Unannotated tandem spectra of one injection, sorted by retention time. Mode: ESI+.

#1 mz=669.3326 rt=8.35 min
strong (>30%): 313.1207 369.1834 557.2081 613.2707 669.3331
medium (5-30%): 181.0265 245.0943 283.1100
weak (<5%): 189.0315 227.0474 383.1990 501.1448

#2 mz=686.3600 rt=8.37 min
strong (>30%): 669.5151
medium (5-30%): 627.3918 642.4269 651.4832 668.6422
weak (<5%): 184.1005 431.2198 468.2518 556.0855 628.5019

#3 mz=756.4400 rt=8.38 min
strong (>30%): 669.2814 756.4420
medium (5-30%): 311.3356 626.4420 635.3340 636.2093 671.3366 696.3768 697.4551 698.4070 721.4338 738.3063 739.3882 747.2980 748.1306
weak (<5%): 309.2588 351.1554 453.3144 566.3579 638.1407 658.4084 670.5253 676.6647 680.4952 682.5930 695.3924 712.5117 720.3695

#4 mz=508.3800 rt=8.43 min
strong (>30%): 104.1137 490.4206
medium (5-30%): 184.0616 431.2026 448.2880 449.3169 489.4187 491.3092
weak (<5%): 378.2623 419.4349 420.4915 445.4620 447.4509 450.3409 463.2950 472.3226 473.2603

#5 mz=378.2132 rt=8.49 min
strong (>30%): 319.1948
medium (5-30%): 97.0646 99.0440 337.2050
weak (<5%): 113.0597 115.0754 141.0913

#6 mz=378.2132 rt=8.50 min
strong (>30%): 319.2245
medium (5-30%): 97.1270 99.0261 111.1292 113.0597 115.1028 123.1495 141.1236 157.1149 195.0868 248.1276 318.2591 320.0905 343.2525 360.3309 361.2811
weak (<5%): 101.1375 109.1437 151.1204 231.2228 331.9193

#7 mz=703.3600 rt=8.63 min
strong (>30%): 401.2095 402.2129 403.2158
medium (5-30%): 189.0320 241.0630 242.0664 243.0681 245.0941 246.0973 247.1011 703.3623
weak (<5%): 273.9510 302.1585 372.2020

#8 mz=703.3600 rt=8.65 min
strong (>30%): 401.2799 402.2342 403.2123
medium (5-30%): 646.4082
weak (<5%): 245.0896 647.3962 685.5266

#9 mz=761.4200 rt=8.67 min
strong (>30%): 703.4890
medium (5-30%): 701.5417 702.5623 743.5836 744.6247
weak (<5%): 631.5461 717.4715

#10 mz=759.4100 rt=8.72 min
strong (>30%): 184.0736 283.2635 284.2670 401.2091
medium (5-30%): 133.0862 245.0937 701.3589 759.3994
weak (<5%): 123.0421 177.1142 241.0627 281.0517 371.1975

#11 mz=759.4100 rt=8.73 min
strong (>30%): 701.3384
medium (5-30%): 283.2316 741.5096 742.5328

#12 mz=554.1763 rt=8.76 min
strong (>30%): 537.4142
medium (5-30%): 323.3376 371.0917 423.0949 424.2649 493.3920 494.3087 496.3636 509.3668 519.3525 535.4008 536.3842
weak (<5%): 250.9543 265.2148 283.3280 295.1503 309.1974 321.1413 351.2384 353.2589 453.2395 465.2815 466.3249 477.3065 491.4414 495.2057 517.4841 545.6412

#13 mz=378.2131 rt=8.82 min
strong (>30%): 97.0588 99.1379 101.1148 113.0883 115.1106 141.0691 157.1325 343.1476 360.3010 361.2515
medium (5-30%): 111.0768 123.1094 137.1538 139.0954 155.1956 159.1603 195.1838 231.1774 248.1556 290.3450 295.2276 301.2959 317.9972 318.9204 333.3331 336.3220 342.2329 363.2399

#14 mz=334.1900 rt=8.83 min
strong (>30%): 97.0674 101.0830 171.1928 316.2868 317.1893
medium (5-30%): 99.1226 109.1020 113.0201 123.1367 125.1387 131.1506 149.0714 153.1311 155.0941 157.0623 167.1820 169.1280 187.1809 200.9982 203.2288 204.2448 215.1416 259.0419 274.1383 276.2532 298.2796 299.2554 306.3089

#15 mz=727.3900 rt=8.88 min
strong (>30%): 481.3196 483.2735 597.3522 639.4257 667.4467 669.3906 709.4587 710.4805
medium (5-30%): 184.1693 195.0911 253.1549 297.2147 309.2175 325.1309 337.2313 351.3284 409.2970 423.2142 425.2673 439.3606 449.2120 479.3420 495.2846 541.3774 613.3806 629.1530 653.4397 691.5642

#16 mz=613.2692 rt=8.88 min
strong (>30%): 313.1207 557.2081
medium (5-30%): 181.0265 189.0316 227.0475 245.0945 283.1102 369.1834 501.1450 613.2707
weak (<5%): 297.1258

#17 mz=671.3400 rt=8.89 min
strong (>30%): 369.1833 370.1869 558.2109 614.2732 615.2769 671.3379
medium (5-30%): 181.0264 283.1101 313.1208 314.1240 371.1894 557.2086 559.2131 613.2688
weak (<5%): 245.0944 284.1136

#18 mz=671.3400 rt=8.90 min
strong (>30%): 614.3512 615.2277
medium (5-30%): 370.2068 558.2747 613.4514
weak (<5%): 369.1970 653.5114

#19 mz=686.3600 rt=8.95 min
strong (>30%): 669.5911
medium (5-30%): 459.3508 651.5100 668.8511
weak (<5%): 299.2857 431.1811 556.3942 596.6043 626.4484 667.7469

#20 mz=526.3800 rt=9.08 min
strong (>30%): 507.4563
medium (5-30%): 184.1366 185.0888 508.2872

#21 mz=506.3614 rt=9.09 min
strong (>30%): 447.5808

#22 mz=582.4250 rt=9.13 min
strong (>30%): 524.3835 565.4382
medium (5-30%): 283.2242
weak (<5%): 525.0279 526.3115 564.4617

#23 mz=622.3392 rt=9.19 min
strong (>30%): 562.3488
medium (5-30%): 503.2768 506.2998 563.2996 604.4384
weak (<5%): 459.2334 603.5010 605.4588 613.1516

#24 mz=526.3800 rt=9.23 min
strong (>30%): 507.4272 508.3831
medium (5-30%): 184.0726 185.0504
weak (<5%): 186.0580 506.3654

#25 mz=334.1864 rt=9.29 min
strong (>30%): 97.0880 171.0797 316.2356 317.1630
medium (5-30%): 99.0844 101.0492 111.1435 113.0317 115.0600 123.1100 141.1661 149.0658 155.1462 167.1245 169.1252 187.0333 215.1195 257.1830 271.1909 274.1885 292.2890 298.2988 299.2176
weak (<5%): 183.0252 185.1120 201.1024 276.2666 289.1823

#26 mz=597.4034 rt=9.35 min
strong (>30%): 219.1748
medium (5-30%): 123.0417 137.0576 181.0841 195.0995 209.0787 223.0949 237.1098 267.1212 295.1519
weak (<5%): 193.0835 251.1247 281.1360 293.1364 318.2164 351.1804 353.1596 579.4427

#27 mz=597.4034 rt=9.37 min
strong (>30%): 219.1720 579.5087
medium (5-30%): 467.2231 509.2722 523.3284 524.3394 537.2443 578.3822 580.3831
weak (<5%): 295.1165 325.1768 353.1621 367.1426 409.2166 425.3188 483.1487 497.4133 539.4282

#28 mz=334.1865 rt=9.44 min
strong (>30%): 316.1600 317.1192
medium (5-30%): 95.1124 97.0808 99.0624 101.1129 111.1419 113.0910 115.0584 131.0856 141.0237 149.1458 155.1706 157.0312 167.1353 169.1409 171.0952 173.1191 215.1942 257.2332 259.1579 271.2113 274.2542 290.1938 298.3166 299.2294 317.7675
weak (<5%): 145.0931

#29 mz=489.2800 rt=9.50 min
strong (>30%): 471.3521 472.2901 480.7918
medium (5-30%): 209.1340 255.1931 270.9621 283.1186 285.2017 317.1848 357.2826 359.2651 361.2470 377.1799 401.1322 415.3555 429.2931 430.7379 431.3414 443.3573 444.7243 445.3635 453.2940 454.3134 470.4963
weak (<5%): 253.1882 347.3131 385.1891 426.3508

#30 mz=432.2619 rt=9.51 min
strong (>30%): 415.4069 416.2834
medium (5-30%): 123.1513 263.1796 345.1600 373.1016 375.3657 387.4391 389.0903 397.3283 398.2811
weak (<5%): 289.2481 303.2414 320.9017 323.0133 333.2125 359.2383 371.4057 391.4073 405.4638

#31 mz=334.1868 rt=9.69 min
strong (>30%): 316.2176 317.2213
medium (5-30%): 97.1307 99.0673 101.1053 111.0830 115.1169 125.1396 131.1721 141.1511 149.0611 157.1921 167.1311 169.0401 171.1776 185.2023 187.0931 215.2379 271.1436 274.2420 276.2710 299.1433
weak (<5%): 195.1850 231.2218 243.2054 257.1158 267.2610 289.2794

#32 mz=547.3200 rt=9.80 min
strong (>30%): 487.2807 528.6008 529.4501 530.3400
medium (5-30%): 359.0289 389.3380 415.1635 417.3163 433.4298 443.3506 447.2823 457.2808 459.4114 473.2840 488.3671 489.2812 501.3784 503.4277 511.4095 512.4369
weak (<5%): 275.1245 291.1717 347.2327 403.2340 445.3451 461.3808 471.2142 485.4182

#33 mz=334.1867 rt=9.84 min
strong (>30%): 316.1610 317.1304
medium (5-30%): 97.0775 99.0367 101.1051 109.0786 113.0472 115.1226 122.9441 125.1049 148.9897 151.0738 157.0217 167.1048 169.1375 171.1258 187.1027 204.1474 215.1757 243.1442 271.1840 274.2363 276.1833 298.2118 299.2026
weak (<5%): 139.1284 185.1004 288.1726

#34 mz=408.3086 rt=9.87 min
strong (>30%): 248.1627 249.1662 250.1794 266.1731 267.1763
medium (5-30%): 97.0646 99.0442 101.0601 111.0528 113.0598 115.0755 123.0411 153.0932 164.1068 169.0862 180.9470 208.1995 268.1790 279.0498 294.1371 318.2059 319.2549 334.2705 337.3326 390.3010

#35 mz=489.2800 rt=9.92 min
strong (>30%): 401.0459 453.2347 471.3444 472.2628 480.7759
medium (5-30%): 123.0366 269.1259 283.1189 316.9890 321.2305 327.2097 329.2089 335.1488 345.2273 359.1500 375.2589 377.2034 385.1770 389.2764 415.2597 429.1897 431.2415 443.2750 444.3438 445.3219 454.4159 470.3708 484.0789

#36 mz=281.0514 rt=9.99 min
strong (>30%): 263.2052
medium (5-30%): 123.1207 193.1739 207.2444 221.1563 223.1541 235.1165 239.1609 245.2032
weak (<5%): 125.1290 137.1301 153.1682 155.1407 209.1119 217.1710 219.1542 253.2083 262.1978 264.2931

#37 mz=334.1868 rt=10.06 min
strong (>30%): 171.1481 316.2612 317.2513
medium (5-30%): 97.0619 99.1085 109.1163 111.1370 113.1377 115.1254 123.1667 131.0743 139.0703 141.1692 149.1161 155.1565 167.1130 169.1576 181.2305 187.1144 204.1816 215.2442 229.0111 243.1445 260.1825 274.1835 289.0807 292.3237 299.2164

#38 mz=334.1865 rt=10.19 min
strong (>30%): 171.0922 316.3391 317.1674
medium (5-30%): 99.1125 101.0597 111.0682 113.0934 115.0768 141.0811 143.0629 149.0735 155.1429 157.1125 167.2089 169.1097 187.2263 215.1587 242.2041 243.1813 259.1908 271.2769 272.1699 299.2296 315.3183
weak (<5%): 153.1965 274.2662 292.2046 306.2566

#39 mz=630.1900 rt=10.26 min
strong (>30%): 223.0756 225.1359 371.2377 373.1969 447.2442 595.1570 612.6972 613.4471
medium (5-30%): 211.0531 224.0101 355.2076 357.2469 369.3401 372.1026 391.1767 399.0114 441.2962 445.1923 446.3309 499.4018 503.5907 554.4634 570.2820 571.4089 579.4751 586.0233 597.5464 611.5509

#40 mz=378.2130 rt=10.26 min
strong (>30%): 99.1123 115.0151 157.0619 360.3366 361.3072
medium (5-30%): 95.1014 101.1025 109.1051 111.0527 113.0435 123.1239 125.1089 137.0803 139.0507 141.1005 142.1189 155.0477 191.2412 195.2390 231.1922 248.1828 290.3295 311.2412 318.1547 319.1345 320.2634 333.3173 343.1356

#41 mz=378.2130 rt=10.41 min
strong (>30%): 97.0749 113.1015 115.0447 157.0726 360.2886 361.2071
medium (5-30%): 101.0732 125.0746 137.0954 139.1150 141.0866 142.1418 153.1318 155.0404 159.1776 165.1607 171.1560 195.1827 203.1685 231.2689 248.1118 261.2250 290.2447 301.2219 318.3208 334.2098 342.3175 343.2866

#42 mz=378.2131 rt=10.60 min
strong (>30%): 99.0410 115.0523 157.0964 360.2492 361.2699
medium (5-30%): 85.1029 97.0170 101.1250 109.1219 111.0387 113.1170 123.0828 127.0520 131.0793 141.0960 159.1369 171.1175 190.9751 231.1689 248.2180 290.2526 304.1674 315.2490 318.1353 325.2547 333.3415 334.2766 343.2649

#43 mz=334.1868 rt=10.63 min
strong (>30%): 317.2549
medium (5-30%): 97.0723 101.1303 123.1469 169.1076 215.1666 250.2674 252.2442 264.0757 278.2672 299.3103 316.2497
weak (<5%): 99.0583 109.1448 111.0766 113.1449 115.0539 149.1449 151.0851 167.1446 171.0943 198.2496 207.1878 210.1739 212.2084 219.2404 240.2162

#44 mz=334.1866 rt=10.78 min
strong (>30%): 316.2464 317.2600
medium (5-30%): 101.1061 113.0594 115.1374 123.1509 131.1237 149.0628 157.1757 167.1481 169.1438 171.1748 187.0869 204.2246 215.2330 274.1841 278.1777 299.3616
weak (<5%): 95.1172 137.1113 198.1634 207.0837 219.2748 243.2581 252.2319 264.2425 271.2334 290.2287

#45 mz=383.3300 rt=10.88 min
strong (>30%): 365.2914
medium (5-30%): 123.0379 137.0199 157.0934 181.0486 193.1437 195.1389 197.2036 209.1580 223.1544 237.1443 239.2160 247.1716 251.1350 253.1166 267.2040 269.0805 295.1409 309.1813 323.1783 325.2302 337.2356 341.2335 347.1870 364.6719
weak (<5%): 179.1460 211.1788 366.1998

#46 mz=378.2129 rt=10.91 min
strong (>30%): 97.1044 99.0638 157.1136 248.1627 360.3177 361.2437
medium (5-30%): 109.1421 111.0969 113.0931 115.0776 121.1487 123.0826 139.1842 141.0318 151.0348 155.1337 171.2035 195.2165 231.0494 262.2593 301.2523 315.2940 316.8969 318.2619 334.3050 342.1466 343.2088 359.3743

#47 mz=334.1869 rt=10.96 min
strong (>30%): 317.2239
medium (5-30%): 97.0378 99.1227 101.1088 109.1038 111.1512 115.1274 125.0397 149.0882 157.1449 167.1245 169.1987 171.0845 215.1489 257.0851 274.2340 299.1446 306.1170 316.1853
weak (<5%): 123.0350 141.1339 145.0221 155.1028 165.1623 217.0793 252.2630 288.2996 292.1919

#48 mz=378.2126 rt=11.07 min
strong (>30%): 99.0473 113.0785 115.1363 123.0117 157.1745 248.2099 343.1344 360.2999 361.1802
medium (5-30%): 85.0720 95.1235 97.0613 101.1383 109.1256 111.1473 125.1377 137.0040 141.0909 142.1317 155.1433 169.0741 231.1712 290.2103 315.2482 318.1442 320.2270 342.2650 359.3394

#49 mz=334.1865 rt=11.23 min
strong (>30%): 101.0473 171.1828 316.2309 317.2655
medium (5-30%): 73.0926 99.0824 109.1303 111.0717 113.0901 115.0680 123.1608 141.1786 149.1743 155.1011 157.0810 167.2030 169.1340 179.2249 187.1359 204.1214 215.1060 256.1850 261.2136 271.3076 274.2261 299.2872 306.3001 325.9849

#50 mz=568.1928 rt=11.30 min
strong (>30%): 550.4935 551.4818
medium (5-30%): 312.3154 476.5056 519.1772 549.6082
weak (<5%): 371.0799 437.1824 507.3490 508.3860

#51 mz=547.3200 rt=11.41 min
strong (>30%): 528.7154 529.5144 530.3936
medium (5-30%): 295.2054 389.3333 417.2701 433.3606 447.3018 458.5610 459.3911 473.3544 485.3743 487.3000 489.3881 500.8329 501.5002 503.3704 511.4360 512.3356
weak (<5%): 267.1885 285.0744 361.3264 399.3634 403.3098 443.4418 445.3033 502.3638 515.4908

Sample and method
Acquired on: LTQ Velos ETD
Run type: pooled QC
Method: LC-MS/MS lipidomics, positive mode
Study: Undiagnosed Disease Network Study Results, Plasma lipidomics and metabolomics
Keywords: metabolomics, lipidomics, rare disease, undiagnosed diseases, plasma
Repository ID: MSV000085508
